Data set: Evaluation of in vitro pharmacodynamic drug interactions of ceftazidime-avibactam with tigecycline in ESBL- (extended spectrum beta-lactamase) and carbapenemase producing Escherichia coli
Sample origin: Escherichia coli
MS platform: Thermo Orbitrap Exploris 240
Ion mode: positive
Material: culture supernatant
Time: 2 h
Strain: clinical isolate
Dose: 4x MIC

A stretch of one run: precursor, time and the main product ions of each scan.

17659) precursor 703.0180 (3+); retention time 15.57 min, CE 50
Peak	m/z (Th)	Abund
1	152.083	312
2	165.428	130
3	218.978	166
4	228.418	1000
5	312.168	151
6	463.791	147
7	641.337	243
8	691.674	241
9	703.020	640
10	781.399	215
11	1545.067	183

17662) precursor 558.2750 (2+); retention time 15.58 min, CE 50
Peak	m/z (Th)	Abund
1	129.103	124
2	133.056	68
3	228.395	133
4	228.425	1000
5	352.952	76
6	730.387	135
7	755.579	84

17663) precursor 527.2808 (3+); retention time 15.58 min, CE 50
Peak	m/z (Th)	Abund
1	152.513	73
2	161.454	62
3	177.975	61
4	180.792	78
5	228.409	1000
6	228.440	173
7	287.461	70
8	307.135	74
9	641.345	99
10	654.836	146
11	655.343	78
12	1511.528	77

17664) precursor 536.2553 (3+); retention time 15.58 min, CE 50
Peak	m/z (Th)	Abund
1	157.459	266
2	228.403	1000
3	228.435	765
4	275.038	260
5	342.617	255
6	754.878	270
7	1055.663	275

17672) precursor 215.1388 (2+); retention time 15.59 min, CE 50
Peak	m/z (Th)	Abund
1	60.056	21
2	70.065	1000
3	72.081	36
4	116.070	22
5	175.119	22
6	215.139	48
7	228.418	104

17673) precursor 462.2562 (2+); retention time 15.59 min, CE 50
Peak	m/z (Th)	Abund
1	112.087	212
2	127.086	263
3	130.086	205
4	147.113	165
5	169.108	396
6	228.407	1000
7	228.438	264
8	244.166	330
9	301.188	242
10	427.239	239
11	455.236	510
12	462.261	367
13	595.333	364
14	680.350	430

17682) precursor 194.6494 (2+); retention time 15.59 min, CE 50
Peak	m/z (Th)	Abund
1	69.070	87
2	70.065	63
3	70.751	53
4	76.432	69
5	84.081	840
6	86.096	160
7	133.854	61
8	165.335	51
9	180.770	52
10	228.395	156
11	228.425	1000
12	230.392	51
13	234.493	69
14	362.131	63

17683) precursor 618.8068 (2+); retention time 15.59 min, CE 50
Peak	m/z (Th)	Abund
1	162.366	203
2	171.076	169
3	197.104	216
4	208.685	153
5	228.391	161
6	228.418	1000
7	228.462	160
8	324.126	167
9	430.509	179
10	582.750	199
11	618.810	484
12	640.576	151
13	1061.343	177

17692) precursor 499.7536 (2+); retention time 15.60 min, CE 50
Peak	m/z (Th)	Abund
1	115.086	193
2	187.625	160
3	228.418	1000
4	385.180	155

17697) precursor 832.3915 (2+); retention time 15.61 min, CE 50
Peak	m/z (Th)	Abund
1	180.845	193
2	228.426	1000
3	262.856	170
4	268.823	170
5	284.150	182
6	383.102	166
7	458.277	192
8	694.338	219
9	832.390	467

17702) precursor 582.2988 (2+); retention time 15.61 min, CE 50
Peak	m/z (Th)	Abund
1	127.086	145
2	143.081	154
3	155.082	109
4	171.076	229
5	197.103	290
6	214.129	112
7	228.421	147
8	390.705	99
9	496.253	73
10	582.299	1000
11	651.322	142
12	683.349	127
13	950.470	208
14	961.493	103

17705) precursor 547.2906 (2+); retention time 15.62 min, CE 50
Peak	m/z (Th)	Abund
1	127.086	345
2	129.103	657
3	228.403	603
4	228.433	411
5	581.317	341
6	609.308	1000
7	876.435	228

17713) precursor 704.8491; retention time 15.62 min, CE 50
Peak	m/z (Th)	Abund
1	84.081	1000
2	86.060	621
3	96.004	516
4	115.999	590
5	129.102	763
6	233.093	505
7	324.047	552
8	397.166	496
9	654.096	527
10	704.847	891

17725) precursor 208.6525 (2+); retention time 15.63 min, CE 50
Peak	m/z (Th)	Abund
1	60.056	82
2	70.065	422
3	73.003	62
4	84.045	89
5	84.081	400
6	86.097	99
7	128.851	61
8	181.097	140
9	199.020	62
10	228.418	1000
11	228.444	71

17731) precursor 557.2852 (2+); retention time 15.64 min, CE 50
Peak	m/z (Th)	Abund
1	127.087	210
2	129.102	215
3	141.441	76
4	155.957	79
5	161.608	87
6	187.109	98
7	228.401	948
8	228.433	1000
9	339.982	78
10	1063.205	85

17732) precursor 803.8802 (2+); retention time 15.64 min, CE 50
Peak	m/z (Th)	Abund
1	167.152	235
2	171.076	237
3	227.787	207
4	228.428	1000
5	312.794	205
6	312.910	203
7	803.883	610

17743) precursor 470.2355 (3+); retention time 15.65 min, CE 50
Peak	m/z (Th)	Abund
1	228.417	1000
2	543.786	40
3	611.811	64
4	972.162	47

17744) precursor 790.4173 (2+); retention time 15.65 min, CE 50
Peak	m/z (Th)	Abund
1	150.285	89
2	161.065	93
3	228.396	274
4	228.428	1000
5	334.468	84
6	522.916	81
7	562.301	277
8	621.790	89
9	782.431	100
10	790.418	320
11	1203.458	86
12	1416.757	90

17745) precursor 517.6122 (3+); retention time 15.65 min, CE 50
Peak	m/z (Th)	Abund
1	150.327	275
2	174.466	239
3	219.125	244
4	228.400	760
5	228.433	1000
6	500.199	286
7	796.376	292

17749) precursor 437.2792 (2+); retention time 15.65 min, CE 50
Peak	m/z (Th)	Abund
1	94.731	91
2	135.518	87
3	205.897	72
4	208.370	76
5	228.394	128
6	228.425	1000
7	423.709	67
8	530.162	85
9	733.447	74

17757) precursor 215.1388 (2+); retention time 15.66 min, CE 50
Peak	m/z (Th)	Abund
1	70.065	1000
2	72.081	30
3	215.139	41
4	228.412	60

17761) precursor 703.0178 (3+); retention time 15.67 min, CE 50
Peak	m/z (Th)	Abund
1	159.077	98
2	228.396	203
3	228.427	1000
4	703.016	323

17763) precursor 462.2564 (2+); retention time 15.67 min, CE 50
Peak	m/z (Th)	Abund
1	97.334	63
2	101.421	60
3	166.198	67
4	174.285	84
5	176.844	63
6	228.397	359
7	228.429	1000
8	228.598	61
9	769.621	82
10	894.302	71

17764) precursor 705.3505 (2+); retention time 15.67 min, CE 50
Peak	m/z (Th)	Abund
1	187.107	131
2	228.395	187
3	228.427	1000
4	705.346	360

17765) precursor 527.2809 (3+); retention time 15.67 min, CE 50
Peak	m/z (Th)	Abund
1	155.175	202
2	228.427	1000
3	554.711	184
4	654.840	276

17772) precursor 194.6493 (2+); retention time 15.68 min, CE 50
Peak	m/z (Th)	Abund
1	56.049	26
2	67.054	26
3	69.070	76
4	84.081	1000
5	86.096	169
6	129.102	74
7	186.136	28

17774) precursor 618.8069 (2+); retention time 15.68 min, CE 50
Peak	m/z (Th)	Abund
1	140.082	238
2	143.081	267
3	197.104	566
4	228.406	275
5	228.430	434
6	231.800	208
7	244.130	386
8	259.928	197
9	368.970	221
10	472.910	229
11	485.248	313
12	610.300	234
13	618.804	1000
14	1023.492	359

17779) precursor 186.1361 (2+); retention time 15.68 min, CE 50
Peak	m/z (Th)	Abund
1	56.049	40
2	69.070	72
3	70.065	38
4	84.081	1000
5	85.084	84
6	86.096	105
7	129.102	39
8	228.407	25

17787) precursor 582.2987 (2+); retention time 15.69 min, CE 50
Peak	m/z (Th)	Abund
1	127.086	177
2	143.081	155
3	155.081	123
4	171.076	230
5	175.119	139
6	197.104	343
7	214.130	99
8	390.705	127
9	475.739	95
10	582.299	1000
11	623.323	86
12	651.320	111
13	683.346	122
14	950.472	255

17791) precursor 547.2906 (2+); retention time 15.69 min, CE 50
Peak	m/z (Th)	Abund
1	127.085	276
2	129.102	426
3	133.685	250
4	183.957	252
5	220.501	248
6	220.773	249
7	228.396	277
8	228.421	1000
9	442.968	274
10	609.314	624

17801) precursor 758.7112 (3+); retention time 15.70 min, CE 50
Peak	m/z (Th)	Abund
1	226.546	137
2	228.403	1000
3	228.435	649
4	354.422	144
5	364.862	145
6	959.977	202

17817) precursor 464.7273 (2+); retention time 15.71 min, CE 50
Peak	m/z (Th)	Abund
1	118.489	168
2	228.409	1000
3	228.440	384
4	269.926	163
5	418.884	163

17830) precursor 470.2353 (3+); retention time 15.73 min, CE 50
Peak	m/z (Th)	Abund
1	199.629	153
2	228.418	1000
3	321.044	132
4	432.427	153
5	597.800	368

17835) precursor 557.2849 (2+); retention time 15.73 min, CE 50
Peak	m/z (Th)	Abund
1	129.103	103
2	156.296	93
3	181.315	84
4	228.424	1000
5	434.643	93
6	711.834	90
7	885.242	92

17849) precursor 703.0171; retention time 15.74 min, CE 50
Peak	m/z (Th)	Abund
1	84.044	1000
2	86.060	969
3	92.007	680
4	194.203	696
5	235.975	743
6	405.023	660
7	408.777	686

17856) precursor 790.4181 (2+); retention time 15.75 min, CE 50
Peak	m/z (Th)	Abund
1	228.417	1000
2	237.234	121
3	485.396	115
4	1263.665	121

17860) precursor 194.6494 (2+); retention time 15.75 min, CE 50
Peak	m/z (Th)	Abund
1	56.049	29
2	67.054	24
3	69.070	82
4	84.081	1000
5	86.096	167
6	129.102	75
7	186.136	24
8	228.416	22

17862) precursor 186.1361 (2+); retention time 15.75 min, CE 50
Peak	m/z (Th)	Abund
1	56.049	40
2	69.070	66
3	84.081	1000
4	85.084	28
5	86.096	128
6	129.102	45

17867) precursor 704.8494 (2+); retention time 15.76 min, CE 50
Peak	m/z (Th)	Abund
1	169.396	117
2	173.689	113
3	173.708	107
4	228.418	1000
5	322.377	116
6	475.345	105
7	669.321	114
8	704.848	479

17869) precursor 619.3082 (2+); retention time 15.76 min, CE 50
Peak	m/z (Th)	Abund
1	214.131	139
2	228.402	1000
3	228.435	750

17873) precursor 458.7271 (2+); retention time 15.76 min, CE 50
Peak	m/z (Th)	Abund
1	102.055	396
2	102.892	305
3	129.102	730
4	171.075	299
5	189.146	299
6	228.401	878
7	228.433	1000
8	432.226	393

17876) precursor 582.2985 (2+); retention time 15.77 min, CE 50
Peak	m/z (Th)	Abund
1	127.087	175
2	143.081	197
3	155.082	97
4	171.076	233
5	197.103	315
6	214.130	134
7	228.407	97
8	390.707	152
9	475.739	105
10	582.299	1000
11	623.323	110
12	651.321	104
13	683.353	104
14	950.472	209

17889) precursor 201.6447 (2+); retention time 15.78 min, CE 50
Peak	m/z (Th)	Abund
1	55.054	75
2	56.050	63
3	60.056	84
4	70.065	657
5	71.819	65
6	72.081	311
7	84.081	1000
8	85.084	96
9	112.087	138
10	115.919	60
11	130.086	74
12	228.419	235

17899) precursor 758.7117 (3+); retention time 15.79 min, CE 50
Peak	m/z (Th)	Abund
1	228.400	616
2	228.430	1000
3	593.898	354
4	911.957	400
5	988.975	374

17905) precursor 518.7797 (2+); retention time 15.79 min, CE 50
Peak	m/z (Th)	Abund
1	129.102	92
2	138.065	45
3	216.481	47
4	217.560	49
5	228.394	123
6	228.425	1000
7	232.113	57
8	453.874	55
9	505.777	61
10	552.296	68

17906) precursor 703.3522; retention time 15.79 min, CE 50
Peak	m/z (Th)	Abund
1	86.059	900
2	102.055	904
3	215.999	900
4	226.062	1000
5	283.134	812
6	349.746	787

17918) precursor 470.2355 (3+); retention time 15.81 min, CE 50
Peak	m/z (Th)	Abund
1	188.725	133
2	228.418	1000
3	557.449	159

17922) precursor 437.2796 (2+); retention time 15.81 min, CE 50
Peak	m/z (Th)	Abund
1	108.325	209
2	157.456	259
3	228.400	584
4	228.431	1000
5	247.388	227
6	313.395	235

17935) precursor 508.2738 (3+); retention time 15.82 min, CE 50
Peak	m/z (Th)	Abund
1	228.412	1000
2	261.360	155
3	323.526	121
4	478.988	128

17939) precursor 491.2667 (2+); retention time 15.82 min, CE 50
Peak	m/z (Th)	Abund
1	123.176	68
2	129.102	111
3	157.412	70
4	199.335	58
5	228.405	1000
6	228.437	477
7	787.634	63

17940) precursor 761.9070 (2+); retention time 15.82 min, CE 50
Peak	m/z (Th)	Abund
1	217.044	366
2	228.401	872
3	228.433	924
4	322.302	289
5	435.225	286
6	651.800	303
7	761.908	1000

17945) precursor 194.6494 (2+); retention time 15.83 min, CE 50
Peak	m/z (Th)	Abund
1	67.054	24
2	69.070	89
3	70.065	24
4	76.888	22
5	84.081	1000
6	85.084	21
7	86.096	193
8	129.102	60
9	135.044	22
10	154.621	21
11	228.427	38

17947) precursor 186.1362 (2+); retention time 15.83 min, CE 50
Peak	m/z (Th)	Abund
1	69.070	77
2	84.081	1000
3	86.096	117
4	88.040	20
5	129.102	43
6	228.421	39

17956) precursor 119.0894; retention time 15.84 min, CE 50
Peak	m/z (Th)	Abund
1	72.081	577
2	73.084	1000
3	79.966	417
4	86.965	433

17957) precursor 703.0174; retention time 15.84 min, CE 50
Peak	m/z (Th)	Abund
1	84.081	873
2	413.675	705
3	422.181	1000
4	596.323	721
5	692.165	753

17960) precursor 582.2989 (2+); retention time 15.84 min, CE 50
Peak	m/z (Th)	Abund
1	127.087	143
2	143.082	136
3	171.077	218
4	175.119	115
5	197.103	256
6	210.829	93
7	228.417	1000
8	356.198	91
9	390.701	99
10	538.548	97
11	582.297	890
12	683.352	172
13	852.815	83
14	950.470	131

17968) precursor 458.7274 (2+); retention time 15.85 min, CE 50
Peak	m/z (Th)	Abund
1	102.055	129
2	103.632	100
3	125.460	121
4	129.102	256
5	129.686	94
6	141.066	125
7	228.395	108
8	228.425	1000
9	326.627	90
10	649.581	100

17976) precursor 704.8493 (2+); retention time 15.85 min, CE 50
Peak	m/z (Th)	Abund
1	158.309	181
2	202.011	165
3	228.338	275
4	228.410	1000
5	228.459	248
6	309.693	192
7	325.454	204
8	533.269	167
9	800.469	181
10	1128.668	204
11	1245.579	198

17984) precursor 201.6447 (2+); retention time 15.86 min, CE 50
Peak	m/z (Th)	Abund
1	53.335	129
2	70.065	385
3	74.323	144
4	84.081	1000
5	180.081	144
6	228.417	814

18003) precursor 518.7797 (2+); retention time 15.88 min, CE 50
Peak	m/z (Th)	Abund
1	119.859	159
2	127.086	153
3	129.103	306
4	138.182	175
5	174.619	164
6	207.349	135
7	228.426	1000
8	490.787	194
9	524.296	193
10	552.290	458
11	778.479	151

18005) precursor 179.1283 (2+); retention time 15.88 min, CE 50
Peak	m/z (Th)	Abund
1	55.054	31
2	56.049	46
3	67.054	31
4	72.081	137
5	84.081	1000
6	85.084	23
7	129.102	84
8	130.086	108
9	147.112	96
10	228.410	68

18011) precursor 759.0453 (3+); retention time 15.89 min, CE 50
Peak	m/z (Th)	Abund
1	177.197	175
2	228.387	598
3	228.407	1000
4	228.458	316
5	228.519	187
6	556.775	189
7	911.947	222
8	1601.784	219

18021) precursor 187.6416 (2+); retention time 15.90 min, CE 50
Peak	m/z (Th)	Abund
1	55.054	27
2	56.050	48
3	67.054	60
4	72.081	181
5	84.081	1000
6	85.084	97
7	129.102	91
8	130.086	142
9	147.113	103
10	148.117	27
11	228.419	88
12	246.180	23

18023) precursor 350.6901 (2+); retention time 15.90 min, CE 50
Peak	m/z (Th)	Abund
1	81.966	160
2	83.372	178
3	84.081	195
4	228.410	1000
5	228.440	315
6	247.049	167
7	275.994	146
8	307.980	141
9	318.315	180
10	352.517	153
11	353.837	185

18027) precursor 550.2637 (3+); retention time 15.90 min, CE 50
Peak	m/z (Th)	Abund
1	155.926	120
2	158.856	126
3	164.281	120
4	171.142	130
5	228.401	775
6	228.433	1000
7	687.281	142
8	1418.636	164

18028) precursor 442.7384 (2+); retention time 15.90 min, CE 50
Peak	m/z (Th)	Abund
1	110.072	683
2	129.102	405
3	156.077	513
4	228.418	1000
5	232.564	222
6	243.186	234
7	303.176	375
8	442.736	414
9	446.692	229
10	448.090	261
11	580.477	229
12	694.759	262
13	728.070	271
14	860.199	251

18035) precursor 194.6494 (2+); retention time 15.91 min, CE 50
Peak	m/z (Th)	Abund
1	50.106	80
2	63.328	88
3	63.381	76
4	70.065	98
5	84.081	628
6	228.410	1000
7	228.440	133
8	241.163	87
9	306.534	85
10	310.705	87
11	314.191	78

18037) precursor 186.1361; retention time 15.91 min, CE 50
Peak	m/z (Th)	Abund
1	70.204	120
2	84.081	1000
3	86.096	153
4	93.426	135
5	109.084	120
6	111.711	123

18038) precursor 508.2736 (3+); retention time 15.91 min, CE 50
Peak	m/z (Th)	Abund
1	200.380	331
2	228.422	1000
3	422.342	314
4	626.322	385
5	1059.298	325
6	1252.238	326

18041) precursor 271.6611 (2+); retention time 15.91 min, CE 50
Peak	m/z (Th)	Abund
1	70.065	1000
2	103.738	58
3	112.087	97
4	116.071	82
5	127.087	76
6	130.524	58
7	175.119	80
8	228.397	290
9	228.428	951
10	271.661	65

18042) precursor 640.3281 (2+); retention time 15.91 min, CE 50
Peak	m/z (Th)	Abund
1	228.404	1000
2	228.435	674
3	267.730	246
4	469.698	230
5	558.331	247
6	640.327	566
7	1141.650	271

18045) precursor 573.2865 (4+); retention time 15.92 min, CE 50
Peak	m/z (Th)	Abund
1	228.400	1000
2	228.438	612
3	228.456	629
4	286.500	300
5	378.674	325
6	480.185	394
7	494.029	326
8	557.297	576
9	625.000	400

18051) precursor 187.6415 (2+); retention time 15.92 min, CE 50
Peak	m/z (Th)	Abund
1	55.001	175
2	72.081	721
3	84.081	490
4	85.084	232
5	86.097	1000
6	97.826	141
7	105.310	146
8	112.536	152
9	120.080	201
10	122.537	158
11	183.064	154
12	228.418	692
13	264.685	152
14	287.970	146

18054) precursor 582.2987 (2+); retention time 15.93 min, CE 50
Peak	m/z (Th)	Abund
1	125.644	136
2	186.370	151
3	200.475	169
4	228.402	1000
5	228.434	706
6	582.302	525
7	1163.143	179

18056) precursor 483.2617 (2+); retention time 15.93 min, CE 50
Peak	m/z (Th)	Abund
1	228.427	1000
2	295.605	194
3	387.458	167
4	481.249	257
5	641.568	185
6	691.669	194
7	831.524	202

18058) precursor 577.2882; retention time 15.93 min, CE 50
Peak	m/z (Th)	Abund
1	70.065	1000
2	86.060	516
3	241.850	295
4	344.660	267

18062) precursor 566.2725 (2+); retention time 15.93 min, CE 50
Peak	m/z (Th)	Abund
1	129.102	424
2	135.751	182
3	228.409	1000
4	539.071	171
5	597.253	171

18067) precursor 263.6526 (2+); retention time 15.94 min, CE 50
Peak	m/z (Th)	Abund
1	56.050	58
2	56.376	52
3	69.070	106
4	70.065	1000
5	84.044	354
6	84.081	820
7	86.096	603
8	102.055	147
9	110.071	342
10	130.050	135
11	148.061	87
12	228.428	96
13	231.123	133
14	249.134	273

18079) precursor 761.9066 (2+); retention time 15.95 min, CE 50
Peak	m/z (Th)	Abund
1	228.401	704
2	228.431	1000
3	272.595	468
4	496.804	474
5	761.918	650

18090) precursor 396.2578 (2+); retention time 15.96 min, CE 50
Peak	m/z (Th)	Abund
1	84.081	109
2	111.828	108
3	138.983	96
4	151.084	231
5	161.522	104
6	169.094	188
7	189.218	104
8	190.273	108
9	228.429	476
10	268.164	477
11	396.259	1000

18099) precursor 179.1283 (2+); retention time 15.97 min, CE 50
Peak	m/z (Th)	Abund
1	55.054	33
2	56.049	39
3	67.054	31
4	72.081	157
5	84.081	1000
6	85.084	21
7	129.102	65
8	130.086	111
9	147.113	124
10	228.424	22

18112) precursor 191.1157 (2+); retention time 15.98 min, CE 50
Peak	m/z (Th)	Abund
1	50.259	61
2	52.528	58
3	55.857	73
4	64.524	61
5	70.065	1000
6	72.829	65
7	76.692	87
8	81.260	72
9	84.081	274
10	94.846	63
11	110.071	333
12	156.077	214
13	228.417	428
14	238.814	60

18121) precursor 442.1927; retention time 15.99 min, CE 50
Peak	m/z (Th)	Abund
1	57.048	342
2	70.065	926
3	84.081	837
4	110.071	1000
5	120.081	313
6	156.077	890
7	320.183	404

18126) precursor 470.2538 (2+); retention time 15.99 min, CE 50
Peak	m/z (Th)	Abund
1	101.442	119
2	107.662	108
3	116.993	137
4	129.102	162
5	138.723	131
6	164.982	133
7	228.425	1000

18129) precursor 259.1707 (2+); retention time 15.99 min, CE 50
Peak	m/z (Th)	Abund
1	56.049	45
2	69.070	30
3	84.044	157
4	84.081	1000
5	85.084	61
6	86.096	195
7	102.055	47
8	129.102	123
9	130.050	48
10	148.061	33
11	228.418	95

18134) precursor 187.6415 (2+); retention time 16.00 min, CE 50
Peak	m/z (Th)	Abund
1	55.054	27
2	56.049	41
3	67.054	35
4	72.081	154
5	84.081	1000
6	129.102	91
7	130.086	120
8	147.113	108
9	228.411	59
10	246.180	28

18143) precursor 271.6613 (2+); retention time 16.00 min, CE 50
Peak	m/z (Th)	Abund
1	66.702	90
2	70.065	935
3	127.341	90
4	164.572	94
5	228.404	1000
6	228.437	570
7	232.142	137
8	477.466	96

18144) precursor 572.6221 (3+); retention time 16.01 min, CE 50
Peak	m/z (Th)	Abund
1	189.914	80
2	228.418	1000
3	228.443	88
4	453.560	76
5	795.684	89

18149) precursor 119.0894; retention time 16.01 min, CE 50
Peak	m/z (Th)	Abund
1	42.378	332
2	43.464	289
3	55.190	277
4	73.084	1000
5	92.666	287
6	95.090	333

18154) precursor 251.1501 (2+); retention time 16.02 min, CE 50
Peak	m/z (Th)	Abund
1	82.053	76
2	83.060	72
3	84.044	85
4	84.081	1000
5	85.084	65
6	86.096	303
7	110.071	975
8	129.103	130
9	166.061	102
10	178.134	261
11	223.156	107
12	228.404	242
13	228.437	136
14	251.150	470

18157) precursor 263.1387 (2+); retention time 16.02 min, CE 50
Peak	m/z (Th)	Abund
1	69.070	84
2	70.065	1000
3	71.068	48
4	77.670	60
5	84.044	159
6	84.081	282
7	86.097	226
8	110.071	168
9	130.050	52
10	209.495	53
11	228.418	473
12	250.102	54
